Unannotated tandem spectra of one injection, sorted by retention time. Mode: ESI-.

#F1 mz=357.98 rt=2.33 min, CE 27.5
122.02 100
313.97 4
340.26 4

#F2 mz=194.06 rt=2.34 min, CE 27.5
123.04 100
193.98 74
134.98 15
179.04 8
122.01 8
149.13 5
177.00 4
151.03 4
152.09 4
124.00 4

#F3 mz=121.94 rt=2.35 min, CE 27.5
121.94 100
77.98 10
76.90 1

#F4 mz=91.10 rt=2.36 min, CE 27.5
90.92 100
70.91 8
58.96 7
89.08 3

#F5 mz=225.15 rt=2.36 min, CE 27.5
82.97 100
207.18 57
143.04 23
80.96 16
191.98 11
209.02 9
125.05 9
83.86 5
181.03 5
208.25 3

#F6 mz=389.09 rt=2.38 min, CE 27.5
309.13 100
307.05 72
233.06 29
263.10 21
308.22 17
277.18 13
310.18 11
289.08 10
265.15 6
245.15 5
234.03 4
345.16 3
264.13 3
248.27 3

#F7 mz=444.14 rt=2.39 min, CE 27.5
400.09 100
427.06 61
383.09 30
192.05 19
207.01 8
190.15 4

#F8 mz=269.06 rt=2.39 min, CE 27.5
251.07 100
130.97 37
225.04 36
194.11 11
181.04 6
207.16 6
241.14 6
255.23 4
176.04 4
112.92 3
150.10 3

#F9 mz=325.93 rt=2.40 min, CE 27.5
194.03 100
281.99 75
205.88 14
281.03 6
245.12 6
265.08 5
283.19 4
307.10 3

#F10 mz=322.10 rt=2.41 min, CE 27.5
159.99 100
161.11 9

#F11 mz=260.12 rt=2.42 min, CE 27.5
130.94 100
132.00 5
217.13 3

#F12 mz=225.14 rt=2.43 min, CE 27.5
191.97 100
193.00 14
83.03 11
207.05 6

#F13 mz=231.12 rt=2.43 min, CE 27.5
156.03 100
73.98 83
187.08 6
157.10 4

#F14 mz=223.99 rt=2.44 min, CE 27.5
192.08 100

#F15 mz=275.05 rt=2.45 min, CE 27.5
127.06 100
231.13 18
147.01 15
108.98 6
128.04 5

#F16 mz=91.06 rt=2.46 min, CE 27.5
90.90 100
70.97 7
58.97 5
88.98 3

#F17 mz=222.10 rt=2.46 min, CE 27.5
160.03 100
146.97 71
203.94 45
85.90 25
178.12 11
74.04 8
204.92 8
176.98 6
161.10 6
207.00 5
148.09 5
213.86 4
136.98 4

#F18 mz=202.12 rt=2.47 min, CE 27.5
158.06 100
129.98 26
114.06 6
140.03 5
159.14 4
184.10 4

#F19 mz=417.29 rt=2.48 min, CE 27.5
373.37 100
399.25 77
371.27 70
370.33 44
372.20 44
355.38 43
337.13 39
398.23 37
341.24 33
356.32 30
400.11 27
340.17 25
354.33 21
342.29 18
312.45 17
209.19 14
374.38 12
338.24 11
330.38 10
311.23 9
208.13 8
339.19 8

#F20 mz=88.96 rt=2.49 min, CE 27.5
88.93 100
87.83 4

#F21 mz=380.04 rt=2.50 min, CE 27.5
363.07 100
364.04 6

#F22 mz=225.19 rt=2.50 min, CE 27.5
82.93 100
207.13 56
143.13 27
80.93 19
193.99 15
191.98 14
179.86 12
208.35 11
209.12 8
125.10 8
178.13 4
181.10 4
206.05 3
193.09 3

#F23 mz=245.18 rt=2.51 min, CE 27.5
202.99 100
204.00 15
201.05 4
116.03 3

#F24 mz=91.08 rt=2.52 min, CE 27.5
90.89 100
70.98 9
58.91 6
88.97 3

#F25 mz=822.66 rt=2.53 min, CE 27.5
804.66 100
791.34 62
813.55 57
792.10 49
800.70 35
805.43 21
801.49 10
795.89 9
782.70 8
426.28 6
798.52 5
446.22 5
777.18 3

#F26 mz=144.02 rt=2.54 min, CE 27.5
143.91 100

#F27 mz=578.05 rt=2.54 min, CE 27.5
519.18 100
560.00 8
561.16 5

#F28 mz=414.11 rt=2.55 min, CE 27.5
397.06 100
341.10 40
370.13 33
353.11 25
396.19 25
251.06 18
355.17 16
190.08 12
398.16 11
294.06 6
371.10 6
342.17 5
338.15 5
354.20 4
395.46 4
334.14 3
352.30 3

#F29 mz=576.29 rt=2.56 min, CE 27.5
559.11 100
560.25 16
517.10 7
414.07 4

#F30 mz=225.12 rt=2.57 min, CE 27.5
82.97 100
207.04 50
143.05 22
80.99 16
209.12 14
124.89 12
192.02 6

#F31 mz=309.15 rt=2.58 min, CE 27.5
265.09 100
266.11 8

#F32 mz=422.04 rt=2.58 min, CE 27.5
404.98 100
378.10 35
334.15 7

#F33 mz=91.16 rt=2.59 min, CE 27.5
91.04 100
58.90 9
70.89 9
88.88 4

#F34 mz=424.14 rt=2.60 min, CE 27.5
407.04 100
405.93 67
379.08 21
380.04 4
335.09 4
408.17 4

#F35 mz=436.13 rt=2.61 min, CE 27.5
419.08 100
420.05 22
341.06 9
360.01 7
377.02 7

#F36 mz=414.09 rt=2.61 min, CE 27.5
397.13 100
341.08 48
353.09 29
396.32 21
190.01 16
355.24 6
294.15 4
293.09 4
334.10 4
370.08 3
192.02 3

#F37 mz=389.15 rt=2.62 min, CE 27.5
307.14 100
263.08 32
289.13 16
308.15 15
248.07 7
245.12 6
264.14 5
309.15 4
233.11 3
195.14 3

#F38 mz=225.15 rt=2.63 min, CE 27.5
82.92 100
207.07 57
143.01 28
80.88 17
125.00 10
209.07 6
192.19 5
208.13 4

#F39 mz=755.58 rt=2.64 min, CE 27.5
733.04 100
740.00 24
734.07 20
711.08 16
718.07 10
740.97 5
724.25 5
711.83 3

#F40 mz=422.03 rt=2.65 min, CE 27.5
405.04 100
378.03 33
334.03 6

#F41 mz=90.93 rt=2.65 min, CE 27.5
90.98 100
70.95 8
58.97 5
88.88 4

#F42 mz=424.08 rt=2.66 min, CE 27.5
407.07 100
406.00 54
379.14 18
380.07 3

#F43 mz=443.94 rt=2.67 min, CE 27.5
399.98 100
426.98 75
426.26 43
401.00 14
304.19 12
427.94 4

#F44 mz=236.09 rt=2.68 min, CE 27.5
87.94 100
146.99 69
164.07 35
192.07 23
218.06 8
147.94 7
220.19 6
193.10 4

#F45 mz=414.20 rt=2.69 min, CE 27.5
354.98 100
397.15 32
338.06 32
396.34 19
341.13 12
356.01 9
353.00 6
189.94 5
398.05 5
339.18 5
282.18 4

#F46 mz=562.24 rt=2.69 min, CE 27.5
400.19 100
383.14 51
472.16 40
192.05 7
545.20 5
544.25 5
190.02 4
401.28 4
543.50 4
531.05 3
502.26 3

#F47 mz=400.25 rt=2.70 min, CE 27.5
383.13 100
191.95 54
206.94 22
382.14 13
190.05 11
384.15 4

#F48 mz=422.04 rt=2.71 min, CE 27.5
404.99 100
378.09 13
287.10 4
406.12 3
334.13 3

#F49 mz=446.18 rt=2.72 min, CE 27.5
366.14 100
367.22 19
364.18 16
334.14 8

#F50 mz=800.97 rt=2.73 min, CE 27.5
400.17 100
383.19 12

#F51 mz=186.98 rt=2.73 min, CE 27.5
186.94 100
107.02 39
79.82 23
80.93 21
108.02 1

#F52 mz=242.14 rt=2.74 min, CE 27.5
200.00 100
201.18 5

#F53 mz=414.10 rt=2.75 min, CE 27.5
355.10 100
338.03 38
397.15 7
396.04 6
282.11 3

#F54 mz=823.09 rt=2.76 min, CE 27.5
806.28 100
422.18 82
400.13 65
789.25 35
405.10 26
805.66 7
383.12 6

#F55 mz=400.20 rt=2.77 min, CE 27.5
192.01 100
383.13 84
207.01 44
190.09 24

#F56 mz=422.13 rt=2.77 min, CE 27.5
405.16 100
406.09 10
378.15 4

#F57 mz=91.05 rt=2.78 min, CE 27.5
90.89 100
58.96 8
70.94 8
89.08 3

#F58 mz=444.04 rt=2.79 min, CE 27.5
426.14 100
304.14 65
426.96 46
399.03 9
400.04 8
192.07 8
308.88 7
231.11 5
385.21 5
425.10 5
428.02 4

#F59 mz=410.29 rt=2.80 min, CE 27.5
281.14 100
392.23 75
263.12 38
127.91 22
393.13 19
366.21 12
219.05 10
282.12 9
367.16 6
348.33 5
390.99 4
260.07 4
264.08 4

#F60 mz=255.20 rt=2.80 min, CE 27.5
237.15 100
255.19 73
236.52 70
211.19 49
238.13 39
227.38 27
166.56 23
212.21 23
209.75 22
175.90 21
228.10 18
240.11 13
185.09 12
210.54 11
192.11 11
180.09 10
192.95 9
112.91 9
239.29 9
223.21 8
164.95 7
168.23 7

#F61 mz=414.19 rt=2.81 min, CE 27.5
355.07 100
338.12 52
369.30 48
397.09 27
337.17 17
396.15 14
326.10 10
370.24 10
356.13 9
341.18 9
352.41 9
353.35 6
395.26 6
339.18 6
325.08 6
336.17 5
371.08 5
351.25 5
282.26 3
190.08 3
294.22 3
398.08 3

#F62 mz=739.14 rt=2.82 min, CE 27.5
721.17 100
730.01 70
708.55 56
707.91 56
699.09 30
722.03 19
717.04 12
710.20 11
637.13 9
711.44 7
646.56 6
700.03 6
666.55 5
645.79 4
615.20 4
665.75 4
674.69 3
717.99 3

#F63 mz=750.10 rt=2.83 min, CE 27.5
728.13 100
719.04 77
741.09 40
728.86 20
710.20 16
719.94 16
731.48 15
657.00 13
635.49 12
688.34 11
732.29 9
666.40 8
634.77 6
657.94 5
585.29 4
563.29 4
667.39 4
711.19 4
647.87 4
685.71 3

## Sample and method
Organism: Rattus norvegicus
Mass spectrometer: Thermo Q Exactive Orbitrap
Study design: Study of cerebral metabolite pools in rat brain after acute cocaine injection and after withdrawal following repeated cocaine, compared with controls.
Method: negative mode, reversed phase C18-PFP
Material: brain tissue
Run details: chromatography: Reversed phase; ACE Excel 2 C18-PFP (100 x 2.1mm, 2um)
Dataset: Cocaine administration and withdrawal
